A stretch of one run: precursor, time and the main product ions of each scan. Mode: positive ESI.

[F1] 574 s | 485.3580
Strong, over 25% at m/z 313.2739 485.3609.
Weak, up to 25% at m/z 81.0706 83.0862 85.1019 95.0861 98.9848 109.1018 155.0106 173.0208 449.2673.

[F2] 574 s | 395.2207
Strong, over 25% at m/z 395.2192.
Weak, up to 25% at m/z 78.8911 95.0864 245.1516 282.2809.

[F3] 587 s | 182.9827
Strong, over 25% at m/z 113.9641 131.9746.
Weak, up to 25% at m/z 90.9484 97.9694 118.9678 141.9588 154.9904 159.9695 182.9852.

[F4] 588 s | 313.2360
Strong, over 25% at m/z 91.0549 153.0889.
Weak, up to 25% at m/z 149.0237.

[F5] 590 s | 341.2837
Strong, over 25% at m/z 323.2736 341.2827.
Weak, up to 25% at m/z 81.0706 85.0655 95.0862 107.0863 109.1019 119.0857 121.1018 133.1014 135.1170 145.1014 147.1169 149.1329 159.1168 161.1324 163.1482 173.1327 185.1331 187.1487 199.1482 201.1634 213.1644 215.1799 227.1801 229.1956 231.1744 241.1955.

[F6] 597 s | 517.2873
Strong, over 25% at m/z 176.9926 251.0293 517.2885.
Weak, up to 25% at m/z 177.7955 195.0034 297.1299 328.7094 343.0298 425.2423 443.2487 499.3348.

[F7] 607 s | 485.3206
Strong, over 25% at m/z 187.0368 321.2767 485.3229.
Weak, up to 25% at m/z 313.2745.

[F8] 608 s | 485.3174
Strong, over 25% at m/z 187.0369 321.2767 485.3217.
Weak, up to 25% at m/z 106.0811 163.1799 313.2745.

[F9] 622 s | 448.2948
Strong, over 25% at m/z 299.2348 448.2954.
Weak, up to 25% at m/z 90.9775 107.9673 108.0548 120.1244 126.1355 150.0682 151.0755 152.0814 172.0497 175.1098 191.1071 295.1686 296.1770 296.2427 309.1830 363.2293 412.3341 430.3436.

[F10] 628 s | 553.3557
Strong, over 25% at m/z 485.3607.
Weak, up to 25% at m/z 90.9775 104.1072 184.0740 321.2767 349.2117.

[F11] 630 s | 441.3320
Strong, over 25% at m/z 441.3368.
Weak, up to 25% at m/z 81.0706 83.0862 90.9773 93.0706 95.0862 97.0653 105.0705 107.0860 109.1016 119.0863 121.1016 123.1172 133.1018 135.1172 147.1174 149.1329 158.9643 161.0962 161.1330 163.1484 165.0916 173.0968 175.1118 269.1908 305.2478 395.3315 423.3233.

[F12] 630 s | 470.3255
Strong, over 25% at m/z 444.3524 470.3237.
Weak, up to 25% at m/z 91.9256 160.0958 160.9128 187.0372 188.0708 189.0743 293.2078 321.2777 331.8544 394.8768 401.9834 426.3430 429.2607 452.3222.

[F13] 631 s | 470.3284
Strong, over 25% at m/z 470.3263.
Weak, up to 25% at m/z 187.0366 188.0706 189.0732 215.8215 426.3432 429.2593 444.3531 452.3199.

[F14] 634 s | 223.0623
Strong, over 25% at m/z 114.1030 223.0639.
Weak, up to 25% at m/z 85.0772 95.0859 97.0768 107.0862 110.0711 111.0564 111.0922 112.0876 112.9675 136.0872 138.1025 139.0981 140.1185 140.9618 158.9729 163.1496 164.0823 164.1188 164.9292 165.1140 177.1126 206.1414 207.0334 209.0123.

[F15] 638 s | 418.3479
Strong, over 25% at m/z 177.0912 400.3339.
Weak, up to 25% at m/z 81.0707 95.0861 109.1016 123.1171 136.0521 137.0599 138.0677 150.0678 151.0755 152.0835 163.0752 175.0757 189.0919 191.1067 386.2815.

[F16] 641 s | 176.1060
Strong, over 25% at m/z 134.0715 135.0793 176.1059.
Weak, up to 25% at m/z 82.0532 93.0453 94.0531 95.0609 108.0687 109.0401 136.0745 153.0897.

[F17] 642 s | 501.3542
Strong, over 25% at m/z 219.0630 468.3587 483.3429 501.3531.
Weak, up to 25% at m/z 87.0635 95.0860 144.0157 157.0632 175.0733 186.1550 201.0521 305.2842 375.3229 429.2980 439.3574 440.3283 441.3324 455.3474 457.3653.

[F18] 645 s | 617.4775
Strong, over 25% at m/z 319.2247 321.2401 617.4792.
Weak, up to 25% at m/z 91.0580 239.1010 337.2337 355.0695 356.0691 357.0698 358.0690 599.4614.

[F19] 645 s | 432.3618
Strong, over 25% at m/z 151.0755 414.3495.
Weak, up to 25% at m/z 150.0677 152.0834 164.0833 165.0912 175.0755 189.0911 191.1068 205.1225.

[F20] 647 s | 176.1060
Strong, over 25% at m/z 134.0715 135.0792 176.1059.
Weak, up to 25% at m/z 82.0532 93.0453 94.0531 95.0609 108.0686 109.0400 136.0745 153.0897.

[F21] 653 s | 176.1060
Strong, over 25% at m/z 134.0714 135.0792 176.1058.
Weak, up to 25% at m/z 82.0532 93.0452 94.0531 95.0608 108.0686 109.0400 153.0896.

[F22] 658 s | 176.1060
Strong, over 25% at m/z 134.0715 135.0792 176.1059.
Weak, up to 25% at m/z 82.0532 93.0453 94.0531 95.0609 108.0686 109.0400 136.0745 153.0897.

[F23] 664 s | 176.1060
Strong, over 25% at m/z 134.0715 135.0792 176.1059.
Weak, up to 25% at m/z 82.0532 93.0453 94.0531 95.0609 108.0686 109.0401 136.0745 153.0897.

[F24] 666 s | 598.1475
Strong, over 25% at m/z 91.0581 223.0640 225.0432 299.0621 355.0705 359.0288.
Weak, up to 25% at m/z 114.0738 149.0453 167.0557 227.0225 239.0961 268.9790 281.0509 283.0303 285.0100 297.0823 324.9839 341.0181 341.0547 342.9966 418.9962 475.0036 493.0110.

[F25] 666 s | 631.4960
Strong, over 25% at m/z 333.2402 631.4938.
Weak, up to 25% at m/z 81.0707 172.1611 321.2395 413.7241.

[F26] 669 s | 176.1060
Strong, over 25% at m/z 134.0715 135.0792 176.1059.
Weak, up to 25% at m/z 82.0532 93.0453 94.0531 95.0609 108.0687 109.0401 136.0744 153.0897.

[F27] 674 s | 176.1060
Strong, over 25% at m/z 134.0715 135.0792 176.1058.
Weak, up to 25% at m/z 82.0532 93.0453 94.0531 95.0609 108.0686 109.0400 136.0744 153.0897.

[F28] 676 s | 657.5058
Strong, over 25% at m/z 657.5073.
Weak, up to 25% at m/z 142.8586 150.0740 166.1006 195.1017 212.9023 235.1309 292.3261 319.9320 445.3646 485.4003 517.3896 557.4191 652.7026.

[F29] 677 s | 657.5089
Strong, over 25% at m/z 657.5077.
Weak, up to 25% at m/z 91.9260 92.0507 153.9637 195.1003 235.1306 445.3646 485.3987 517.3876 557.4145 565.4544 590.6957.

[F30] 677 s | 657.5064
Strong, over 25% at m/z 657.5081.
Weak, up to 25% at m/z 81.9631 124.8936 195.0998 205.8221 235.1308 331.2273 357.0060 445.3649 485.3966 517.3915 557.4209 565.4690.

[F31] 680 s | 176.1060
Strong, over 25% at m/z 134.0715 135.0792 176.1058.
Weak, up to 25% at m/z 82.0532 93.0453 94.0531 95.0609 108.0686 109.0400 136.0745 153.0897.

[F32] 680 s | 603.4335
Strong, over 25% at m/z 267.1338 324.2042 603.4355.
Weak, up to 25% at m/z 77.9695 81.9338 103.9849 111.1131 116.9929 118.9730 123.0876 131.0081 159.0405 253.1182 281.1484 416.1136 585.4858.

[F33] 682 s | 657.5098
Strong, over 25% at m/z 657.5078.
Weak, up to 25% at m/z 221.8531 235.1318 445.3675 485.3979 517.3866 540.5744 557.4169 565.4592 582.7719 587.2885 603.1307.

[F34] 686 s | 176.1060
Strong, over 25% at m/z 134.0715 135.0792 176.1059.
Weak, up to 25% at m/z 82.0532 93.0453 94.0531 95.0609 108.0687 109.0400 136.0744 153.0897.

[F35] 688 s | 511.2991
Strong, over 25% at m/z 104.9928 443.3112.
Weak, up to 25% at m/z 383.2912 470.3297.

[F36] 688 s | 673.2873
Strong, over 25% at m/z 104.9928 469.3270.
Weak, up to 25% at m/z 299.0612 355.0686 356.0709 409.3039 537.3116.

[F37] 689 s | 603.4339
Strong, over 25% at m/z 267.1335 324.2040 603.4350.
Weak, up to 25% at m/z 77.9695 84.0648 103.9847 116.9926 118.9722 131.0083 145.0245 213.0865 227.1010 253.1173 263.7352 323.1960 325.2126 449.2018 483.5616.

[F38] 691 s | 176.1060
Strong, over 25% at m/z 134.0715 135.0792 176.1059.
Weak, up to 25% at m/z 82.0532 93.0453 94.0531 95.0609 108.0686 109.0401 153.0897.

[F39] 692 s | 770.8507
Strong, over 25% at m/z 90.9772 158.9642 226.9516.
Weak, up to 25% at m/z 294.9385 362.9260 430.9155.

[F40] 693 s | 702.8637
Strong, over 25% at m/z 90.9772 158.9643 226.9517.
Weak, up to 25% at m/z 294.9388 362.9269 430.9116.

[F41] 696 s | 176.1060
Strong, over 25% at m/z 134.0715 135.0793 176.1059.
Weak, up to 25% at m/z 82.0532 93.0453 94.0531 95.0609 108.0687 109.0401 136.0745 153.0898.

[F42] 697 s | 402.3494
Strong, over 25% at m/z 137.0600 138.0678 177.0912 402.3496.
Weak, up to 25% at m/z 81.0705 83.0863 97.1018 108.0575 109.0652 111.1173 121.0651 136.0521 149.0600 149.0965 150.0678 151.0756 163.0756 191.1072 192.1151 206.1305.

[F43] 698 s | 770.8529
Strong, over 25% at m/z 90.9773 158.9643 226.9517.
Weak, up to 25% at m/z 294.9402 362.9263 430.9151.

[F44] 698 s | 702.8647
Strong, over 25% at m/z 90.9773 158.9643 226.9518.
Weak, up to 25% at m/z 294.9388 362.9266 430.9131.

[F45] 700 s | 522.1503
Strong, over 25% at m/z 299.0617.
Weak, up to 25% at m/z 91.0580 149.0450 167.0555 221.0844 239.0949 281.0508 283.0305 344.9765 359.0284 415.0368 503.1078.

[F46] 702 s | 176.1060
Strong, over 25% at m/z 134.0715 135.0793 176.1059.
Weak, up to 25% at m/z 82.0532 93.0453 94.0531 95.0609 108.0687 109.0401 136.0745 153.0898.

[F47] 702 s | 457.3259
Strong, over 25% at m/z 104.9928 457.3268.
Weak, up to 25% at m/z 119.0083 184.8897 397.3050.

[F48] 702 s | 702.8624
Strong, over 25% at m/z 90.9773 158.9643 226.9517.
Weak, up to 25% at m/z 294.9391 362.9265 430.9144.

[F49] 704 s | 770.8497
Strong, over 25% at m/z 90.9772 158.9642 226.9516.
Weak, up to 25% at m/z 294.9381 362.9269 430.9147.

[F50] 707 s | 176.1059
Strong, over 25% at m/z 134.0715 135.0792 176.1059.
Weak, up to 25% at m/z 82.0532 93.0453 94.0531 95.0609 108.0686 109.0400 153.0897.

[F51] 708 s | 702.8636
Strong, over 25% at m/z 90.9773 158.9642 226.9517.
Weak, up to 25% at m/z 294.9388 362.9265 430.9140.

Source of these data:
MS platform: Q Exactive
Run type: blank
Method: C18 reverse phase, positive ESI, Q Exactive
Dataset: Mouse dietary study - iron supplementation and depletion
